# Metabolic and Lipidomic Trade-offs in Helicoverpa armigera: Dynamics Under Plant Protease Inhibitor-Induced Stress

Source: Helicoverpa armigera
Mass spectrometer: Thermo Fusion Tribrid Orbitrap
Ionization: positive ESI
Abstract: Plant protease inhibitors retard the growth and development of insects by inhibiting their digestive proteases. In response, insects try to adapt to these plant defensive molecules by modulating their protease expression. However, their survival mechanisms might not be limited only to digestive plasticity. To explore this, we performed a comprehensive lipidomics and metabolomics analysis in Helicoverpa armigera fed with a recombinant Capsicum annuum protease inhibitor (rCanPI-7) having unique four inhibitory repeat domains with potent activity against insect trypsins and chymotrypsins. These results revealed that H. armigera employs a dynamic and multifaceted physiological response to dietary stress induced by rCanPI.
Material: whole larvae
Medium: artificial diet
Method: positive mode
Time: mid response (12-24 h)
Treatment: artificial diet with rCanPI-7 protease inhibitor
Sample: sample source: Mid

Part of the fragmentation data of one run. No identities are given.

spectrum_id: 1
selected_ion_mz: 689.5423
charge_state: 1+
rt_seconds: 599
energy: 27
mass_to_charge: [83.060,84.044,95.085,101.070,102.054,129.065,130.049,147.076,184.072,185.076,243.209,261.220,390.261,407.288]
abundance: [8.9,14.1,5.0,10.3,7.3,72.9,100.0,64.3,31.0,8.7,5.7,25.2,5.2,8.5]

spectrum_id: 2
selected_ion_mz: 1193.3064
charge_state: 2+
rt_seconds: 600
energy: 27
mass_to_charge: [86.096,146.981,148.840,173.496,597.487,619.466,620.470,621.477,743.458,744.461,745.463,802.531,803.534,804.540]
abundance: [18.3,36.2,6.2,6.0,9.5,99.3,49.5,6.9,65.4,40.2,5.5,100.0,67.2,10.5]

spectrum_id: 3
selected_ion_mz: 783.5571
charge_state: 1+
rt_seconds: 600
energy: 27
mass_to_charge: [86.096,124.999,184.072,185.076,186.077,187.080]
abundance: [4.1,2.2,100.0,32.3,22.9,2.7]

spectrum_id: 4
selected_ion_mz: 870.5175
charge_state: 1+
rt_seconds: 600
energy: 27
mass_to_charge: [86.096,146.981,597.484,619.466,743.458,802.531]
abundance: [9.1,33.3,13.3,100.0,44.8,42.8]

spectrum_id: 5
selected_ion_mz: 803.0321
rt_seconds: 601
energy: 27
mass_to_charge: [86.096,146.981,184.072,463.219,465.235,597.484,598.488,619.466,620.470,743.458,744.462]
abundance: [16.4,58.8,21.4,2.5,2.2,19.0,4.1,100.0,23.2,23.5,6.3]

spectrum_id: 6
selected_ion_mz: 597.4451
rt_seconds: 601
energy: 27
mass_to_charge: [81.070,95.085,97.101,109.101,137.132,161.132,179.142,279.230,280.233,299.256,300.259,317.207,562.487,597.445]
abundance: [9.4,11.3,5.9,5.3,5.8,8.2,7.0,19.2,22.3,5.9,6.5,85.9,7.7,100.0]

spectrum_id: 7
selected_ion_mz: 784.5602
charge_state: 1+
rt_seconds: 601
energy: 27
mass_to_charge: [86.096,184.072,185.076,186.077,187.080,599.499]
abundance: [3.9,100.0,23.5,21.2,5.0,12.8]

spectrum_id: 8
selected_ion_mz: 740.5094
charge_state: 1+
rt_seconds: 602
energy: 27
mass_to_charge: [81.070,93.070,95.085,107.085,109.101,121.101,135.116,184.072,263.236,557.470,597.484,598.487,599.491,681.462]
abundance: [5.1,3.7,6.8,2.9,3.2,4.8,2.6,12.0,2.2,4.0,8.3,13.1,100.0,3.1]

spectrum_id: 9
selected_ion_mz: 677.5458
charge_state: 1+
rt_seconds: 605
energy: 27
mass_to_charge: [86.096,129.065,130.049,147.076,184.072,185.076,186.076]
abundance: [2.6,2.8,3.7,2.7,100.0,31.3,13.0]

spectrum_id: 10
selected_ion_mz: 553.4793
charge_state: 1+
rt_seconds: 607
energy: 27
mass_to_charge: [81.070,95.085,109.101,121.101,123.116,135.116,137.132,139.111,149.132,173.131,209.152,243.209,261.220,279.230]
abundance: [18.5,26.3,16.1,7.3,12.4,6.8,12.6,5.6,5.2,6.7,5.5,8.9,18.6,100.0]

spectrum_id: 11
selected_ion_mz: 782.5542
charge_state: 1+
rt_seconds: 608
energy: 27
mass_to_charge: [86.096,124.999,184.072,185.076,186.076]
abundance: [3.6,2.1,100.0,22.4,8.0]

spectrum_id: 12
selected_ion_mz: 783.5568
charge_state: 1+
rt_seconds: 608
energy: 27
mass_to_charge: [86.096,124.999,184.072,185.076,186.076,187.080]
abundance: [4.3,2.4,100.0,31.3,19.5,2.5]

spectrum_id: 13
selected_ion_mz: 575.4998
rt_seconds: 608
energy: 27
mass_to_charge: [81.070,83.085,95.085,97.101,109.101,123.116,125.095,133.100,161.131,189.111,263.235,277.214,319.222,575.502]
abundance: [52.0,24.1,60.4,31.0,43.7,26.7,36.1,21.6,30.0,29.3,23.0,60.9,56.6,100.0]

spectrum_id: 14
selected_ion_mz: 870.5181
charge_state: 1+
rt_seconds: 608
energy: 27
mass_to_charge: [86.096,146.981,184.072,597.484,599.499,619.466,687.554,743.458,802.531]
abundance: [11.1,36.0,5.9,12.9,3.7,100.0,2.2,47.4,41.7]

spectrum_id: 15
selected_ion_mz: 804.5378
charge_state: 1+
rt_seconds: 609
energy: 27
mass_to_charge: [86.096,146.981,184.072,185.076,599.491,619.466,620.469,621.473,745.465,804.535]
abundance: [7.1,13.3,100.0,3.9,4.1,2.1,5.4,20.3,5.4,3.7]

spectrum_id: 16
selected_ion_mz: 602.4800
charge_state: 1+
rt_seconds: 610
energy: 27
mass_to_charge: [81.070,95.085,137.059,319.222,320.226,549.484,602.479]
abundance: [0.6,0.6,0.7,4.7,4.6,1.1,100.0]

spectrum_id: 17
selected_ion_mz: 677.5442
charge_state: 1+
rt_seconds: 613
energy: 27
mass_to_charge: [86.096,184.072,185.076,186.076]
abundance: [2.1,100.0,12.6,5.3]

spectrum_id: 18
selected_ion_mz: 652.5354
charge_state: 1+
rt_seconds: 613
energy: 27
mass_to_charge: [81.070,95.085,109.101,135.116,243.209,261.220,335.256,337.272,338.275,339.288,354.269,355.282,599.498,617.505]
abundance: [18.5,23.7,15.7,14.1,15.0,26.3,35.6,100.0,54.2,62.6,16.9,20.5,15.6,62.1]

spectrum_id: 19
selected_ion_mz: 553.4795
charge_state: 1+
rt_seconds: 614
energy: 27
mass_to_charge: [81.070,95.085,109.101,121.101,123.116,135.116,137.132,147.116,149.132,173.131,209.152,243.209,261.220,279.230]
abundance: [21.2,27.3,18.5,7.2,13.1,8.0,12.2,7.1,5.7,7.6,5.8,8.3,19.7,100.0]

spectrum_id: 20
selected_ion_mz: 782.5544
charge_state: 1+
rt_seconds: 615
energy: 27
mass_to_charge: [86.096,184.072,185.076,186.076]
abundance: [3.4,100.0,19.9,6.7]

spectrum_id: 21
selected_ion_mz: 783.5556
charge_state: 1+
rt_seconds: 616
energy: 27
mass_to_charge: [86.096,184.072,185.076,186.076]
abundance: [4.0,100.0,25.0,14.1]

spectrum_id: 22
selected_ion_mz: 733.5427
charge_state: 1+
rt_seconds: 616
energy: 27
mass_to_charge: [86.096,184.072,185.076,186.076,187.080]
abundance: [3.7,100.0,36.9,27.2,4.0]

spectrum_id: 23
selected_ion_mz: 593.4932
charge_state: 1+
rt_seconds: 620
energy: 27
mass_to_charge: [81.070,95.085,97.101,109.101,125.095,133.100,135.116,149.132,161.132,189.111,195.137,277.214,278.218,295.225]
abundance: [41.1,44.5,35.3,33.7,46.6,30.8,29.7,29.2,33.2,52.0,26.5,100.0,87.1,27.6]

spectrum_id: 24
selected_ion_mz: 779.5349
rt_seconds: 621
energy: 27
mass_to_charge: [86.096,146.981,147.984,179.981,184.072,185.075,207.051,573.485,574.488,590.519,595.466,596.469,720.461,779.536]
abundance: [16.6,67.4,2.8,4.6,47.0,2.2,2.2,4.7,25.1,2.0,16.4,100.0,29.0,17.5]

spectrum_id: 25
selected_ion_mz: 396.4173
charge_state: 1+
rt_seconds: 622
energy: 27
mass_to_charge: [228.231,396.417]
abundance: [1.9,100.0]

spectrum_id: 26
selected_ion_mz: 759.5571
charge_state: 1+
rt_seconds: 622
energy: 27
mass_to_charge: [86.096,124.999,184.072,185.076,186.076,187.080,759.568]
abundance: [3.5,2.2,100.0,32.4,21.7,3.0,2.0]

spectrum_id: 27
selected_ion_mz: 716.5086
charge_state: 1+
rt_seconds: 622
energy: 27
mass_to_charge: [81.070,95.085,109.101,121.101,239.235,240.239,573.484,574.488,575.491]
abundance: [3.4,4.6,2.7,2.8,2.2,2.1,9.7,12.8,100.0]

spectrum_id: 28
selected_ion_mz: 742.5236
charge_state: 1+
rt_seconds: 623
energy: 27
mass_to_charge: [81.070,95.085,109.101,121.101,123.116,184.072,263.235,264.239,599.500,600.504,601.507]
abundance: [5.6,6.0,3.4,2.2,3.0,25.9,3.4,3.9,8.9,12.5,100.0]

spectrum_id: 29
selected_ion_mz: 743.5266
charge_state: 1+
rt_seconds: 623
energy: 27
mass_to_charge: [81.070,95.085,96.088,109.101,121.101,123.116,184.072,185.076,263.235,264.239,265.242,600.503,601.507,602.510]
abundance: [6.3,6.3,3.3,3.5,2.4,3.0,66.3,7.7,2.8,4.4,2.6,23.5,17.4,100.0]

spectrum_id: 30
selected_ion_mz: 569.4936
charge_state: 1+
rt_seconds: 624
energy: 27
mass_to_charge: [81.069,95.085,99.080,125.095,133.100,151.111,161.131,162.135,163.111,171.101,179.142,189.111,277.214,278.218]
abundance: [24.3,39.8,55.2,40.2,28.1,46.2,54.9,25.2,22.7,20.9,35.7,50.0,98.3,100.0]

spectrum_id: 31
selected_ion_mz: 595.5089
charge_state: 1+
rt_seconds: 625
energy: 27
mass_to_charge: [81.070,95.085,97.101,99.080,125.095,133.100,135.116,151.111,161.132,162.135,179.142,189.111,277.214,278.218]
abundance: [26.8,36.3,28.9,43.2,39.9,26.9,27.7,50.3,54.6,27.0,32.8,49.4,96.8,100.0]

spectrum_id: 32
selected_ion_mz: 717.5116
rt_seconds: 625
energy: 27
mass_to_charge: [95.085,109.101,184.072,574.488,575.491,576.494]
abundance: [2.6,2.0,100.0,14.5,9.5,53.3]

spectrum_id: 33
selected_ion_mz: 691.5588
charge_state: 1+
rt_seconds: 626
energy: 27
mass_to_charge: [83.060,84.044,86.096,129.065,130.049,147.076,184.072,185.076,186.076,263.235,392.277,409.303]
abundance: [2.2,3.6,3.5,18.4,29.2,14.4,100.0,29.5,13.5,3.1,2.1,5.3]

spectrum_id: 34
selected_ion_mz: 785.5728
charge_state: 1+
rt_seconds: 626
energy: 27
mass_to_charge: [86.096,124.999,184.073,185.075,186.076,187.080]
abundance: [3.6,2.2,100.0,35.0,25.0,2.8]

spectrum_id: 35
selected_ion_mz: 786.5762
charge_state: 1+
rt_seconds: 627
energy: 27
mass_to_charge: [86.096,124.999,184.072,185.076,186.077,187.080,601.515,786.576]
abundance: [4.7,2.5,100.0,41.2,41.7,9.0,14.1,2.1]

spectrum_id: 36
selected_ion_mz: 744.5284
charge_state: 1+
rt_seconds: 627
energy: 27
mass_to_charge: [86.096,184.072,601.506,603.512]
abundance: [2.6,100.0,2.8,7.3]

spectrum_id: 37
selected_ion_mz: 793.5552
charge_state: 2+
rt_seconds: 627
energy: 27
mass_to_charge: [86.096,146.981,184.072,599.499,621.481,622.484,745.473,746.476,782.564,804.546,805.549]
abundance: [6.0,11.0,100.0,4.5,30.7,5.3,19.4,2.9,10.7,23.2,4.9]

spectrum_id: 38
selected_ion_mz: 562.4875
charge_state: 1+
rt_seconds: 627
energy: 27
mass_to_charge: [81.069,93.069,95.085,96.088,107.085,109.101,110.104,123.116,135.116,137.132,173.131,227.199,279.230,280.234]
abundance: [72.9,20.3,100.0,21.4,21.3,51.8,20.5,33.2,27.7,25.5,20.8,31.4,36.2,28.6]

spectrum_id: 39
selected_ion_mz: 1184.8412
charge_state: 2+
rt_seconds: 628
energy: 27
mass_to_charge: [86.096,146.981,173.503,184.072,185.076,599.500,621.482,622.484,745.473,746.477,782.565,783.568,804.546,805.550]
abundance: [7.6,12.0,3.0,100.0,2.7,4.0,29.4,8.3,20.4,6.9,19.4,6.5,35.2,11.5]

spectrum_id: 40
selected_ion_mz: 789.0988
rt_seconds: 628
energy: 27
mass_to_charge: [86.096,184.072,185.076,186.076,187.080,188.080,406.660,406.691,599.500,600.502,601.517,602.519,603.521,785.412]
abundance: [4.9,100.0,23.0,30.8,13.3,4.9,3.6,3.6,7.2,3.6,7.5,15.0,25.0,3.3]

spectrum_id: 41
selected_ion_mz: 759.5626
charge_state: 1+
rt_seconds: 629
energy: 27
mass_to_charge: [86.096,184.072,185.076,186.076,187.080]
abundance: [3.7,100.0,32.4,24.4,3.3]

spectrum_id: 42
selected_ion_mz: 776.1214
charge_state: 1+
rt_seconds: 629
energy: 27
mass_to_charge: [86.059,184.072,185.076,201.991,203.059,209.226,250.989,337.071,406.398,406.474,575.501,576.502,601.521]
abundance: [10.5,100.0,7.3,6.7,6.1,6.6,5.8,6.7,6.5,8.6,9.4,8.6,9.8]

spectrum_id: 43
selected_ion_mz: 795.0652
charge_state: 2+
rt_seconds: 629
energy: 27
mass_to_charge: [86.096,146.981,184.072,185.076,621.481,622.485,623.489,745.473,746.477,747.479,783.568,804.546,805.549,806.553]
abundance: [5.0,10.7,100.0,11.8,12.0,16.5,9.5,6.0,11.5,6.6,6.1,7.1,12.6,9.6]

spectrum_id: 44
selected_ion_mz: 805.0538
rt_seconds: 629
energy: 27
mass_to_charge: [86.096,146.981,184.072,465.235,599.500,600.503,621.482,622.485,745.473,746.477]
abundance: [15.5,61.7,2.8,5.2,20.2,3.9,100.0,21.7,24.5,5.8]

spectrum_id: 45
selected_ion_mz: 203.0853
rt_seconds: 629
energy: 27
mass_to_charge: [115.846,130.830,133.101,139.957,164.834]
abundance: [86.4,87.8,84.7,100.0,77.2]

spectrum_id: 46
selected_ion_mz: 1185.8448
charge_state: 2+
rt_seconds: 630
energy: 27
mass_to_charge: [86.096,146.981,184.072,185.076,621.481,622.484,745.473,746.477,747.477,782.564,783.568,804.546,805.550,806.553]
abundance: [7.3,10.6,100.0,10.6,20.4,14.6,12.8,13.6,4.6,13.3,12.8,22.1,22.9,9.4]

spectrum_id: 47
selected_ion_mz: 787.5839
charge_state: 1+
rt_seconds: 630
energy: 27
mass_to_charge: [81.070,86.096,87.099,95.085,124.999,184.072,185.076,186.077,187.080,188.081,601.515,602.519,787.577]
abundance: [2.6,4.6,2.4,2.7,2.4,100.0,44.6,53.0,18.5,5.0,7.8,37.3,3.0]

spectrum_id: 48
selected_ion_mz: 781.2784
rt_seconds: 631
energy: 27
mass_to_charge: [86.096,124.999,184.072,185.076]
abundance: [4.0,2.4,100.0,8.5]

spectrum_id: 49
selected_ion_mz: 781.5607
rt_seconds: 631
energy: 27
mass_to_charge: [86.096,184.072,185.076]
abundance: [3.5,100.0,5.4]

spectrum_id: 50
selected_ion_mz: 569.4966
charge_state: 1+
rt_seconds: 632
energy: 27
mass_to_charge: [95.085,97.101,99.080,125.095,126.099,161.132,171.101,179.142,189.111,190.114,277.214,278.218,295.225,296.228]
abundance: [22.2,43.6,25.7,84.6,24.7,25.0,43.2,21.6,100.0,30.7,74.3,92.0,19.9,21.5]

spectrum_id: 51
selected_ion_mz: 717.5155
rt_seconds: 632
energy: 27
mass_to_charge: [86.096,95.085,121.100,129.065,130.049,147.076,184.072,208.205,209.208,236.236,519.493,574.488,575.490,576.494]
abundance: [2.1,3.6,2.5,5.0,5.3,3.6,100.0,7.8,3.6,2.2,4.3,12.8,8.8,58.6]

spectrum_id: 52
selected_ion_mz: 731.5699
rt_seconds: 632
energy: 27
mass_to_charge: [86.096,184.072,185.076]
abundance: [3.0,100.0,7.5]

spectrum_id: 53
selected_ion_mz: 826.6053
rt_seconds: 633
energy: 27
mass_to_charge: [184.072,782.566]
abundance: [100.0,6.1]

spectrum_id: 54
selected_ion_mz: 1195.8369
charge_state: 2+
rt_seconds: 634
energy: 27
mass_to_charge: [86.096,146.981,173.496,173.505,599.501,600.503,621.481,622.485,745.473,745.549,746.476,804.546,805.550,806.552]
abundance: [11.7,23.1,2.9,2.7,9.9,3.9,87.2,24.0,62.1,2.8,20.5,100.0,30.8,2.8]

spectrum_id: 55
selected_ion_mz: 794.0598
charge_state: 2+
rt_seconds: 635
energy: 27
mass_to_charge: [86.096,146.981,184.072,185.076,599.500,621.482,622.485,745.473,746.477,782.565,783.568,804.547,805.550]
abundance: [6.1,11.0,100.0,3.6,4.2,28.4,9.7,16.3,5.9,8.3,3.7,19.5,8.1]

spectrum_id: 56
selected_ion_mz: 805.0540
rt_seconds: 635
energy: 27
mass_to_charge: [86.096,146.981,465.235,599.500,600.503,621.481,622.485,745.473,746.477]
abundance: [15.6,59.5,5.2,20.3,4.1,100.0,20.4,25.3,5.9]

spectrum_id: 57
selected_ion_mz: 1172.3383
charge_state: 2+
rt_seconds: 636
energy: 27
mass_to_charge: [86.096,146.981,173.500,184.072,185.076,595.468,621.480,622.483,745.472,778.531,782.565,783.569,804.546,805.549]
abundance: [6.9,12.6,11.7,100.0,6.5,7.3,16.4,7.8,9.9,9.8,9.9,7.1,19.4,11.9]

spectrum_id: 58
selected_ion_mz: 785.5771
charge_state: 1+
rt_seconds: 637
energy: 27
mass_to_charge: [86.096,124.999,184.072,185.076,186.077,187.080]
abundance: [3.8,2.0,100.0,33.8,24.8,3.0]

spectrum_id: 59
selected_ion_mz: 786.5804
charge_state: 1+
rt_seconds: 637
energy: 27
mass_to_charge: [86.096,124.999,184.072,185.076,186.077,187.080,601.515,786.576]
abundance: [4.3,2.3,100.0,39.1,41.5,9.3,9.6,2.2]

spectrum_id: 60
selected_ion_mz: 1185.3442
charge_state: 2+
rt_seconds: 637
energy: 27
mass_to_charge: [86.096,146.981,184.072,185.076,599.500,621.482,622.485,745.474,746.476,782.565,783.568,804.547,805.550,806.553]
abundance: [7.1,10.3,100.0,5.2,3.3,24.9,14.1,15.2,11.0,14.4,9.6,25.4,17.8,3.4]

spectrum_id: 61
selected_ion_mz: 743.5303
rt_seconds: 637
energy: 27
mass_to_charge: [81.070,82.073,93.069,95.085,109.101,121.100,123.116,135.116,184.072,185.075,264.239,600.503,601.506,602.509]
abundance: [5.8,2.6,2.2,5.5,3.9,3.4,3.2,2.2,45.3,4.7,2.1,24.6,16.8,100.0]

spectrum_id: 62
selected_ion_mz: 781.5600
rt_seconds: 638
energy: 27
mass_to_charge: [86.096,124.999,184.072,185.076]
abundance: [3.2,2.0,100.0,5.0]

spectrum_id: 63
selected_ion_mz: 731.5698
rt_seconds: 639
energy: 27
mass_to_charge: [86.096,184.072,185.076]
abundance: [2.9,100.0,5.7]

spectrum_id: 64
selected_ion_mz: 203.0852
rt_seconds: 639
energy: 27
mass_to_charge: [77.887,83.037,90.954,93.059,101.059,199.031]
abundance: [91.7,84.4,100.0,87.3,95.4,91.7]

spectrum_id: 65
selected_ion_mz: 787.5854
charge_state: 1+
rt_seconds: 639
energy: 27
mass_to_charge: [81.069,86.096,95.085,124.999,184.072,185.076,186.077,187.080,188.081,601.516,602.519,787.579]
abundance: [2.0,5.2,2.3,2.6,100.0,42.1,51.2,18.6,4.5,4.9,32.0,2.8]

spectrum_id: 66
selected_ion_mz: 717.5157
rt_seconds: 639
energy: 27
mass_to_charge: [86.096,95.085,129.065,130.049,147.076,184.072,208.205,209.208,519.493,537.504,574.487,575.490,576.494,602.519]
abundance: [2.5,3.0,4.3,5.4,3.7,100.0,14.8,7.0,5.9,2.4,7.7,6.7,32.5,24.9]

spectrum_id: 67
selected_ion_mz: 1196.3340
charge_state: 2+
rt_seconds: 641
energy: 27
mass_to_charge: [146.981,563.224,564.227,619.286,621.481,622.485,676.352,729.287,730.289,732.414,745.473,746.477,804.546,805.550]
abundance: [35.0,69.0,57.4,36.4,89.7,51.5,45.1,38.3,51.0,49.3,65.1,41.4,100.0,67.3]

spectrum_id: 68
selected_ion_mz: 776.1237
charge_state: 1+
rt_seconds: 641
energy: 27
mass_to_charge: [79.965,86.096,92.070,146.981,184.072,185.076,333.018,500.096,590.518,601.517]
abundance: [3.0,5.2,3.2,8.3,100.0,5.8,3.9,3.8,6.4,8.7]

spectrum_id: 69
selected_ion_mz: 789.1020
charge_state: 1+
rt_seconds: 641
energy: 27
mass_to_charge: [86.096,99.105,102.049,184.072,185.076,186.076,187.080,406.172,534.169,575.502,599.504,602.517,603.526,604.529]
abundance: [2.6,2.1,2.2,100.0,13.8,17.4,6.8,2.6,2.4,5.5,3.9,4.2,15.8,5.0]

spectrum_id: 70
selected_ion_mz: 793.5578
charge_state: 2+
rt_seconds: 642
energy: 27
mass_to_charge: [86.096,146.981,184.072,185.076,599.499,621.482,622.485,745.474,746.476,782.565,783.568,804.547,805.550]
abundance: [6.0,11.3,100.0,2.2,4.5,31.9,4.8,18.9,3.1,10.1,2.2,23.2,4.7]

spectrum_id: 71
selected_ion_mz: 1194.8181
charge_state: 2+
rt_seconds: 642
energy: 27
mass_to_charge: [219.173,563.224,619.286,621.482,675.349,729.286,731.411,745.474,785.348,787.473,804.546,841.411,843.535,899.597]
abundance: [8.5,100.0,55.9,18.2,63.6,86.9,68.7,13.7,38.3,18.8,23.6,17.7,14.4,15.5]

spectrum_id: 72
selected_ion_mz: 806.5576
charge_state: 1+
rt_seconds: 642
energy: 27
mass_to_charge: [86.096,146.981,147.984,148.985,184.072,599.499,600.504,601.506,621.482,622.485,623.488,746.477,747.480,806.553]
abundance: [17.7,59.9,5.6,5.0,100.0,2.9,5.7,18.4,9.7,27.7,88.4,4.5,24.5,16.3]

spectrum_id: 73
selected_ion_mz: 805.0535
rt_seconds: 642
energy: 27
mass_to_charge: [86.096,146.981,465.235,599.500,600.503,621.482,622.485,745.474,746.477]
abundance: [15.8,61.9,5.0,20.7,4.1,100.0,21.3,25.1,6.2]

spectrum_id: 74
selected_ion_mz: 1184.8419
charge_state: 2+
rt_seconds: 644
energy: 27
mass_to_charge: [86.096,146.981,173.504,184.072,185.076,599.500,621.481,622.485,745.473,746.477,782.565,783.568,804.546,805.550]
abundance: [7.8,11.2,2.3,100.0,3.0,4.3,29.3,8.2,22.8,6.2,18.5,6.5,34.7,11.3]

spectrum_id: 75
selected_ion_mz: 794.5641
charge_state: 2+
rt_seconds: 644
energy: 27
mass_to_charge: [86.096,146.981,184.072,185.076,599.500,621.482,622.485,745.473,746.477,782.565,783.568,804.547,805.550,806.552]
abundance: [6.1,10.4,100.0,7.8,2.8,17.3,16.8,9.5,10.6,5.0,6.7,11.1,13.3,3.1]

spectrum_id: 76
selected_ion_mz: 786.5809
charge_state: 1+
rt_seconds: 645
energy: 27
mass_to_charge: [86.096,124.999,184.072,185.076,186.076,187.080,601.515,786.576]
abundance: [4.5,2.1,100.0,37.0,36.1,8.7,10.4,2.2]

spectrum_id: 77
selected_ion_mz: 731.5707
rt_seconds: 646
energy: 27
mass_to_charge: [86.096,184.072,185.076]
abundance: [2.9,100.0,5.8]

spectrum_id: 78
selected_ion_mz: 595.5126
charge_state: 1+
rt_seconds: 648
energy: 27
mass_to_charge: [81.070,95.085,97.101,109.101,125.095,135.116,149.132,151.111,161.132,171.101,189.111,277.214,278.218,295.225]
abundance: [36.7,29.7,38.8,25.5,65.6,31.4,26.4,25.2,29.7,33.2,71.7,95.3,100.0,30.2]

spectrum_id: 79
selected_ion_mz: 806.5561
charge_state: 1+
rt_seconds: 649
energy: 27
mass_to_charge: [86.096,87.099,146.981,147.984,148.985,184.072,600.503,601.506,621.482,622.485,623.488,746.477,747.480,806.553]
abundance: [18.4,3.6,63.9,6.4,5.1,46.5,6.4,20.2,11.5,27.9,100.0,4.6,31.1,19.6]

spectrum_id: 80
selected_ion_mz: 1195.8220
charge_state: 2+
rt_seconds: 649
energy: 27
mass_to_charge: [146.981,563.224,564.227,619.286,621.482,622.485,676.352,729.286,730.289,732.414,745.473,746.477,804.547,805.550]
abundance: [22.8,31.7,25.2,17.3,82.6,18.8,18.3,22.6,28.4,23.9,62.9,17.4,100.0,27.4]

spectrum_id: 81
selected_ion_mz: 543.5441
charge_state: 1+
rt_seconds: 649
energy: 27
mass_to_charge: [256.262,257.265,258.268,259.271,284.265,285.268,285.296,286.271,286.299,311.293,312.296,313.299,314.301,543.541]
abundance: [3.7,8.6,6.6,2.0,2.1,2.6,3.3,1.3,3.1,1.4,5.0,6.9,3.7,100.0]

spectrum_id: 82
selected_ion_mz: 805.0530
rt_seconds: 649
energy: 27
mass_to_charge: [86.096,146.981,465.235,599.500,600.503,621.482,622.485,745.474,746.477]
abundance: [15.6,62.5,5.0,21.3,4.0,100.0,20.5,25.4,5.7]

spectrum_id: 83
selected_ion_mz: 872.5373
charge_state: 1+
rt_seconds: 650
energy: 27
mass_to_charge: [86.096,146.981,184.072,465.234,575.502,599.499,621.482,745.473,804.546]
abundance: [11.6,35.4,4.7,2.8,3.2,20.3,100.0,49.8,48.6]

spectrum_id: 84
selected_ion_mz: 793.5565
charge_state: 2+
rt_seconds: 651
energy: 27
mass_to_charge: [86.096,146.981,184.072,599.499,604.534,610.485,621.482,622.485,734.477,745.474,782.565,793.550,804.547,805.549]
abundance: [7.0,17.1,100.0,4.6,43.1,19.6,29.2,4.1,14.1,18.9,10.8,16.1,22.2,4.4]

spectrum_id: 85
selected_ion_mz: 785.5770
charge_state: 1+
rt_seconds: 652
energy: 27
mass_to_charge: [86.096,124.999,184.072,185.076,186.077,187.080]
abundance: [4.2,2.3,100.0,33.6,22.9,2.8]

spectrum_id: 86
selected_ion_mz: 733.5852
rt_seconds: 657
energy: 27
mass_to_charge: [86.096,184.072,185.076]
abundance: [2.6,100.0,9.8]

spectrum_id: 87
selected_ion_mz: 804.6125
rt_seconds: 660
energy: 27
mass_to_charge: [86.096,109.101,146.981,184.072,197.080,465.235,599.500,621.481,745.473]
abundance: [15.1,2.0,52.2,27.1,27.8,4.8,20.2,100.0,24.4]

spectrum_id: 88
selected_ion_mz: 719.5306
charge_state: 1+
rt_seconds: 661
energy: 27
mass_to_charge: [81.070,83.085,95.085,96.088,109.101,123.116,184.072,240.239,576.503,577.506,578.509]
abundance: [4.1,2.4,5.7,2.5,3.3,2.7,56.2,2.5,26.0,16.7,100.0]

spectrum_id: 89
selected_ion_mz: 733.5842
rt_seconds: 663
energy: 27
mass_to_charge: [86.096,184.072,185.076]
abundance: [2.6,100.0,11.1]

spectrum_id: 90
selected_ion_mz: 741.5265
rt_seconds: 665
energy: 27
mass_to_charge: [81.069,95.085,109.101,121.101,123.116,133.100,135.116,163.147,184.072,263.235,264.239,599.499,600.503,601.515]
abundance: [6.8,6.9,4.7,4.0,3.2,8.5,2.6,2.6,12.0,4.8,3.0,7.6,100.0,22.3]

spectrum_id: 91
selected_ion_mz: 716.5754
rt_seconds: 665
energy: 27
mass_to_charge: [81.070,95.085,109.101,123.116,184.072,239.235,263.235,306.277,575.500]
abundance: [4.1,5.6,3.6,3.2,4.1,3.8,3.7,2.2,100.0]
